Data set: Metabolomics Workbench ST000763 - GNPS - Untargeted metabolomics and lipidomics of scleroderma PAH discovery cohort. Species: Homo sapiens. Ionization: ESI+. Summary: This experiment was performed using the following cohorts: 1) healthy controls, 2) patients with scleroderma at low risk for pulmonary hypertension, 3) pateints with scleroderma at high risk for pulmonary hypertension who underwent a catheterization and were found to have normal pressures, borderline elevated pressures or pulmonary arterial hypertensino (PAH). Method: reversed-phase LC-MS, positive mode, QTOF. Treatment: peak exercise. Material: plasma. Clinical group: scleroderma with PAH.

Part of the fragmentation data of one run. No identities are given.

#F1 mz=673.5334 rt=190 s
m/z 315.220 / 1, 329.243 / 100, 367.280 / 16, 389.264 / 6, 574.406 / 1, 613.413 / 3, 613.495 / 13, 631.496 / 1, 673.531 / 81.

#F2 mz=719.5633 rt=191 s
m/z 125.002 / 2, 184.072 / 10, 367.287 / 1, 413.267 / 26, 636.514 / 2, 659.266 / 3, 659.325 / 3, 675.482 / 3, 677.303 / 4, 719.560 / 100.

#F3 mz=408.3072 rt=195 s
m/z 81.020 / 5, 149.023 / 100, 167.034 / 16, 221.175 / 27, 250.178 / 34, 266.174 / 8, 279.159 / 11, 362.303 / 10, 391.285 / 58, 408.309 / 35.

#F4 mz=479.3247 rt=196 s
m/z 59.063 / 25, 88.077 / 6, 88.113 / 32, 89.081 / 1, 89.117 / 7, 323.232 / 1, 396.185 / 1, 461.178 / 1, 461.395 / 1, 479.325 / 100.

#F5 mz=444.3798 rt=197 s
m/z 59.063 / 46, 100.114 / 5, 299.167 / 2, 323.227 / 3, 324.229 / 5, 384.267 / 2, 399.250 / 5, 409.366 / 2, 427.317 / 4, 444.380 / 100.

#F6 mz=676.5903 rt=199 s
m/z 83.087 / 2, 100.113 / 17, 279.232 / 2, 557.163 / 2, 559.473 / 4, 577.486 / 6, 616.180 / 18, 616.431 / 5, 659.472 / 2, 676.585 / 100.

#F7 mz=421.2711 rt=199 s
m/z 113.001 / 22, 169.025 / 82, 198.957 / 7, 257.001 / 16, 300.995 / 9, 321.140 / 6, 338.970 / 9, 386.340 / 46, 404.347 / 30, 421.271 / 100.

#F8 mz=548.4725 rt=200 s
m/z 119.085 / 34, 251.200 / 19, 263.129 / 13, 279.228 / 21, 397.198 / 19, 495.419 / 8, 513.441 / 12, 531.272 / 100, 531.442 / 45, 548.466 / 70.

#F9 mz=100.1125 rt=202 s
m/z 53.043 / 4, 54.893 / 1, 55.058 / 100, 83.088 / 68, 100.115 / 62.

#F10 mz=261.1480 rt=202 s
m/z 98.976 / 100, 99.977 / 26, 140.001 / 26, 141.006 / 17, 159.003 / 9, 159.034 / 28, 160.004 / 32, 200.060 / 12, 219.051 / 13, 220.061 / 15.

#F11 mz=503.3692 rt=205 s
m/z 88.114 / 3, 100.113 / 10, 309.214 / 4, 323.225 / 22, 336.203 / 4, 383.248 / 12, 443.266 / 5, 485.353 / 9, 486.256 / 3, 503.368 / 100.

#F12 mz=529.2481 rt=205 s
m/z 95.087 / 2, 113.097 / 22, 147.024 / 2, 223.060 / 6, 256.264 / 21, 305.042 / 6, 335.177 / 8, 361.090 / 3, 417.162 / 35, 529.250 / 100.

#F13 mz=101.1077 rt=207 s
m/z 53.039 / 1, 53.045 / 1, 55.056 / 43, 56.060 / 80, 59.063 / 49, 60.047 / 11, 83.086 / 13, 84.090 / 100.

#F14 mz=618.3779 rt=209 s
m/z 88.076 / 2, 88.114 / 18, 119.089 / 1, 307.127 / 1, 411.188 / 1, 531.280 / 10, 540.182 / 1, 559.169 / 2, 582.322 / 1, 618.372 / 100.

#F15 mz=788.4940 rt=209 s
m/z 59.065 / 12, 184.072 / 100, 397.277 / 15, 398.303 / 10, 615.458 / 10, 728.391 / 16, 770.347 / 11, 770.533 / 34.

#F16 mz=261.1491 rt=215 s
m/z 88.080 / 16, 98.978 / 100, 99.978 / 37, 140.002 / 44, 158.998 / 24, 159.032 / 24, 159.043 / 12, 160.006 / 37, 160.036 / 28, 201.110 / 17.

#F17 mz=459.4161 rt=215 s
m/z 59.064 / 46, 88.113 / 6, 100.113 / 2, 232.998 / 3, 293.080 / 2, 339.219 / 3, 399.271 / 2, 400.248 / 3, 403.237 / 2, 459.413 / 100.

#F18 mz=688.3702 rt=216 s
m/z 285.170 / 10, 413.216 / 6, 431.225 / 28, 503.298 / 7, 503.311 / 6, 511.251 / 9, 549.262 / 12, 551.281 / 42, 671.340 / 62, 688.367 / 100.

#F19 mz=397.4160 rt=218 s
m/z 83.086 / 7, 100.113 / 100, 155.033 / 8, 263.127 / 3, 285.157 / 6, 298.310 / 13, 337.244 / 47, 338.240 / 5, 379.390 / 4, 397.415 / 62.

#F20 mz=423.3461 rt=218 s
m/z 84.080 / 3, 100.112 / 4, 198.983 / 2, 297.190 / 5, 301.036 / 3, 324.123 / 5, 324.166 / 2, 378.186 / 3, 405.373 / 7, 423.342 / 100.

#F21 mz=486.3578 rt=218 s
m/z 59.064 / 2, 88.074 / 9, 88.115 / 32, 100.113 / 22, 383.279 / 5, 399.246 / 8, 409.380 / 3, 426.252 / 3, 426.272 / 16, 486.356 / 100.

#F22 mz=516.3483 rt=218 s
m/z 83.086 / 15, 100.113 / 100, 125.105 / 7, 323.231 / 18, 337.242 / 25, 396.278 / 28, 417.246 / 13, 481.377 / 19, 499.364 / 14, 499.402 / 11.

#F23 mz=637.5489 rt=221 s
m/z 59.063 / 18, 100.113 / 7, 219.175 / 3, 393.092 / 5, 525.183 / 8, 525.216 / 15, 581.257 / 19, 581.292 / 6, 601.403 / 7, 637.547 / 100.

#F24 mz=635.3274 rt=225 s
m/z 59.063 / 7, 219.176 / 6, 361.093 / 3, 467.137 / 4, 523.212 / 6, 573.201 / 4, 579.255 / 23, 597.417 / 3, 633.335 / 4, 635.328 / 100.

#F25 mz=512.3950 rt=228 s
m/z 327.205 / 15, 335.330 / 10, 379.356 / 22, 421.368 / 57, 431.348 / 9, 449.362 / 17, 467.373 / 35, 477.356 / 21, 495.369 / 38, 512.400 / 100.

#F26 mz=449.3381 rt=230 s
m/z 59.064 / 59, 127.088 / 1, 243.013 / 2, 366.203 / 1, 387.148 / 1, 407.251 / 1, 417.165 / 1, 449.338 / 100.

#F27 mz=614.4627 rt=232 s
m/z 133.087 / 1, 177.091 / 20, 281.250 / 3, 341.098 / 3, 415.228 / 3, 429.231 / 2, 489.065 / 2, 597.411 / 1, 597.465 / 3, 614.459 / 100.

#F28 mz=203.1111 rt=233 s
m/z 59.061 / 9, 83.000 / 100, 101.008 / 55, 101.951 / 11, 102.090 / 11, 143.021 / 14, 143.056 / 58, 161.094 / 19, 185.037 / 18, 203.112 / 21.

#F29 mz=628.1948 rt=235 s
m/z 223.064 / 27, 266.997 / 20, 281.049 / 17, 341.021 / 16, 355.069 / 98, 371.101 / 100, 429.091 / 21, 445.121 / 32, 593.156 / 11, 628.193 / 88.

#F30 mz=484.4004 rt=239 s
m/z 59.062 / 4, 100.112 / 9, 101.113 / 4, 364.264 / 26, 424.343 / 2, 431.389 / 4, 443.327 / 27, 443.351 / 2, 467.434 / 9, 484.399 / 100.
